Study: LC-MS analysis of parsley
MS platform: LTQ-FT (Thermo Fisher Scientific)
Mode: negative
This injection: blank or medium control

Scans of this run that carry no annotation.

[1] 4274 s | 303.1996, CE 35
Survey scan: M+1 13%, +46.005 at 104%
285.2981	100

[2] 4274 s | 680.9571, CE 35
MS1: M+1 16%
219.1844	12
275.2507	12
277.3008	10
281.1250	30
317.2056	10
318.9715	20
325.1309	14
379.2692	14
381.1426	40
381.8391	10
419.3192	10
431.0482	54
474.3754	11
479.0768	9
481.1674	19
495.2238	13
508.1676	9
525.4368	10
529.0442	14
530.9764	19
541.7307	34
550.2236	14
583.0714	19
596.6404	33
600.1781	17
621.5124	14
634.0625	14
637.9670	35
641.9988	14
644.3137	21
649.8560	11
657.7863	35
661.2503	34
662.2741	100
663.4211	26
675.5676	35

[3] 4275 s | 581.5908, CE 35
176.9333	8
204.1118	8
219.0788	10
222.0280	28
280.9507	90
282.0561	16
308.9517	32
319.1105	18
331.2566	20
333.1844	16
357.0343	17
381.0931	64
381.9554	13
391.0179	19
412.0609	22
413.3198	17
414.3804	14
421.3497	7
431.1449	10
437.3967	15
483.0353	12
485.4399	8
493.1212	17
496.0941	13
501.3325	81
514.7609	15
527.3935	17
535.5621	67
537.7519	73
545.1729	60
546.2972	19
547.9183	9
550.8000	7
561.3997	16
563.1466	100
564.0628	36

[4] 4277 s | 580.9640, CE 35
226.2347	13
256.8358	6
281.0073	46
286.1258	19
313.1111	7
319.0991	29
331.0897	100
361.2289	9
373.2818	16
381.1093	46
391.0268	13
409.2829	21
412.8966	7
421.1531	58
424.4717	9
431.4027	19
438.1684	8
484.5733	7
494.9315	10
507.2574	24
516.3693	10
517.2706	5
518.7392	14
521.0925	21
523.4595	25
534.0159	35
535.5981	24
536.5284	19
541.2156	10
543.2826	24
544.7311	40
557.3453	8
560.2169	7
561.0244	24
563.3793	50
565.2577	5

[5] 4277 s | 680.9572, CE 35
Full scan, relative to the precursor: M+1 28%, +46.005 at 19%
218.8769	23
269.0592	31
279.3509	19
331.1108	84
339.2401	29
340.1771	15
357.3239	27
365.2371	19
381.1804	15
419.2562	19
427.4275	19
430.9244	12
445.0104	27
473.8523	13
475.5822	49
479.4378	21
480.9299	32
510.2993	19
526.6601	26
545.1435	30
552.4019	32
553.1098	11
570.3010	31
574.1451	51
582.4526	30
591.6465	18
593.2971	33
617.7207	37
634.4315	100
635.7308	13
637.2702	77
648.8511	100
662.4925	35
663.1425	32
665.5807	17
671.2031	17

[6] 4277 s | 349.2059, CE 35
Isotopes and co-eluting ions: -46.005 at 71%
135.0210	4
269.1305	9
305.0864	14
314.0494	9
317.2359	100
331.3004	22

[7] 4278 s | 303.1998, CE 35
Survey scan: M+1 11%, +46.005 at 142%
285.2041	100

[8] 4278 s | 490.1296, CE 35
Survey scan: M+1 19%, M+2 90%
283.2097	3
444.3237	6
454.1711	100

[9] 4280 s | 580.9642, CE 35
197.0643	7
219.0690	31
221.9096	19
249.0380	24
277.1686	5
281.0281	81
318.1539	15
331.0443	7
356.9985	12
368.9406	11
410.4077	7
413.1440	5
416.1420	7
431.0668	44
435.3202	6
449.0499	17
463.7453	13
484.3086	14
485.4510	15
493.4350	10
501.3552	44
507.1378	14
513.1601	19
517.4979	9
519.4722	14
534.9706	18
536.5586	34
537.3024	12
538.7006	8
542.8809	43
544.2173	39
545.4615	18
557.6096	6
561.0340	21
562.4658	100
563.4301	59

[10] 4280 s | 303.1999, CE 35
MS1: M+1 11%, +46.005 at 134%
285.2579	100

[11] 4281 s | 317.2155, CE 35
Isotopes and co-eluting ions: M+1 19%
270.9884	3
299.3180	100

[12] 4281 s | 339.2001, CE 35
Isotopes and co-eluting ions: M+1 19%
170.1361	4
182.9800	100
183.9771	21
197.0662	36
198.1064	7
211.1328	7
212.0930	4
237.2870	5
255.2100	4
275.1060	9
277.0494	6
295.1821	41
296.0020	6
303.1167	6
311.0457	9
320.6601	10
321.3788	67
322.3136	3
323.2068	18

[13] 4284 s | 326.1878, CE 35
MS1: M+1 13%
182.9471	67
184.0067	100
185.0206	41
186.0438	11
282.2697	6

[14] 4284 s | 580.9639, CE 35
219.0677	16
231.1053	26
248.1422	19
268.9598	84
281.0320	49
287.1612	16
319.1099	25
331.0456	23
340.1813	20
374.1725	35
381.0274	30
405.2878	15
407.2961	48
409.2763	48
430.8941	28
451.3921	23
466.5623	25
485.6561	18
500.9449	54
503.0379	12
504.1545	14
507.2335	15
512.3719	15
520.4283	24
521.6403	34
524.5668	19
531.3299	14
534.2863	100
536.9041	10
542.0871	13
544.6035	56
545.2807	37
552.1558	14
561.1517	18
562.2610	54
563.0955	36

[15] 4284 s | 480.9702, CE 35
168.9051	19
169.9453	10
219.1933	17
227.9763	22
231.0838	6
244.9888	12
259.2635	12
281.1629	100
297.0537	6
322.1646	7
325.3690	10
331.1549	67
335.2908	9
343.9361	8
355.2212	18
389.0367	8
393.3046	6
395.9771	6
413.3398	8
415.0550	8
419.4384	12
422.9926	19
434.5233	33
435.3958	62
436.2713	32
437.3441	35
439.3805	9
440.2804	6
441.2537	9
444.2861	19
445.2198	29
447.4105	16
463.0323	62
463.7768	29
466.0353	6
471.9621	14

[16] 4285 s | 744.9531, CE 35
255.1937	5
279.2373	10
414.2334	6
507.4630	100
508.3728	86
509.4213	4
680.9992	80
685.3372	3
698.4623	10

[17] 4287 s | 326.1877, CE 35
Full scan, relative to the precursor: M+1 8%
183.0342	76
183.9774	100
185.0369	41
186.1274	12
197.0980	4
261.2970	12
281.2746	5
282.2081	8
307.2624	6
308.1613	9
309.2492	4

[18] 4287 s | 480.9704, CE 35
169.0732	13
219.0308	18
227.1745	5
231.0334	14
259.1517	8
281.0306	100
281.9502	7
305.2241	15
326.3607	8
331.0697	56
350.4330	5
358.0999	5
358.8491	7
368.2230	9
379.3772	16
384.2669	12
395.0856	6
397.2784	8
412.0320	14
418.4405	29
419.4052	21
421.0218	6
423.3765	39
432.3996	12
435.0681	32
436.4203	30
437.2884	63
438.3015	5
445.2102	26
447.2526	12
451.5072	19
454.3656	6
460.7809	9
462.1571	23
463.3441	45
472.1990	4

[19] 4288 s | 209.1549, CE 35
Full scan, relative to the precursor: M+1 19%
108.9578	9
123.1614	5
143.0529	20
148.9838	15
149.9170	4
165.1344	100
167.1152	12
191.0799	27

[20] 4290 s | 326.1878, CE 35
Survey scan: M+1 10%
182.9862	69
183.9818	100
185.0646	28
186.1406	5
261.1738	7
262.3071	6
282.1102	4
307.2333	4
308.2930	4

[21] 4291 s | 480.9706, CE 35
168.9088	40
178.0328	5
185.1652	5
230.9756	20
249.1638	8
281.0719	100
295.2666	5
304.7041	6
331.0722	37
345.2307	6
349.6748	6
382.7531	14
386.3005	5
390.7702	7
393.4162	7
413.3542	12
417.5087	8
418.4228	9
419.2343	31
422.1421	11
429.3078	7
432.7996	14
434.2775	31
435.1385	54
437.2615	20
440.2653	7
441.0706	14
445.1563	10
446.0295	8
451.3686	10
452.3232	6
453.2983	7
456.4739	16
462.3331	46
463.3005	57
464.1007	13

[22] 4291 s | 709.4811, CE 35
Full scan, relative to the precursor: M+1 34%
279.3148	100
280.3203	28
447.4473	13
454.0284	3
664.1053	5

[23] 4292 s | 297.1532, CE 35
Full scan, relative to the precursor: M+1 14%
182.9340	100
184.0493	78
184.7825	7
197.1051	4
198.1628	6
225.1712	4
235.2123	4
237.2868	15
239.2018	9
251.0807	4
253.2230	53
269.2440	4
279.2642	27
281.0450	27

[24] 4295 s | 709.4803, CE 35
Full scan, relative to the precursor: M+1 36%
279.2964	100
280.3169	47
282.0813	3
447.1945	6
456.1906	4
536.2734	4
598.4780	3
625.9640	6
636.9400	3
663.5434	5
688.6586	6

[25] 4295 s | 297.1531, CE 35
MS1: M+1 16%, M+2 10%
183.0637	87
184.1148	100
197.0803	5
226.9604	3
233.1870	8
235.0984	11
236.9036	4
253.1204	30
255.2163	3
279.1839	29
279.9881	7
281.0143	10

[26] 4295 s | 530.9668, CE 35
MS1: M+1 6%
169.0784	23
240.8853	13
243.0886	13
245.1656	20
278.2881	17
281.0021	100
286.2853	19
315.2200	24
331.1131	46
331.7385	21
334.0215	13
372.2758	21
381.0866	41
415.3496	24
425.0225	12
431.5075	15
434.1962	48
447.2842	18
451.5353	21
463.1509	34
464.2432	11
470.2864	14
471.2701	92
473.8079	45
484.4977	62
485.1008	30
486.5709	43
487.2303	44
489.4952	18
493.8643	38
495.3460	20
501.3325	13
510.4538	26
511.3030	11
512.6183	62
513.3250	15

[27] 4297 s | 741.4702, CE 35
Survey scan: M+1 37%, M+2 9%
253.3117	4
277.2874	10
413.2795	3
505.2449	100
677.0029	4
723.1101	4

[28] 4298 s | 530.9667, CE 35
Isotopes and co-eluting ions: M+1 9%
205.1282	17
219.0945	21
223.1245	11
243.2143	13
269.0230	36
281.0440	43
282.3085	57
331.0219	100
333.2969	11
338.1899	21
363.9138	16
369.3337	13
381.1034	14
394.1654	16
403.3168	21
410.9195	12
426.1910	22
427.2028	30
428.3051	32
432.0444	19
434.3953	36
437.5096	29
462.1207	25
469.4850	12
471.6634	12
484.4487	21
486.3336	11
487.3659	66
494.4340	51
495.4541	42
503.3622	12
511.0724	36
512.5949	42
513.3333	39
515.5188	12
517.2786	13

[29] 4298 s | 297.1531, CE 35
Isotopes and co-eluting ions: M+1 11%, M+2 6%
182.9591	90
183.9741	100
197.0019	4
231.2157	3
235.1805	8
239.2579	3
253.1502	21
264.9452	4
279.2969	15
281.1926	19

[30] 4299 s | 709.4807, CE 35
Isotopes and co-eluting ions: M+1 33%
279.1651	100
280.1489	43
372.9688	4
447.2203	21
448.3459	13
626.0445	3
641.3856	3
664.4367	9
676.7132	5
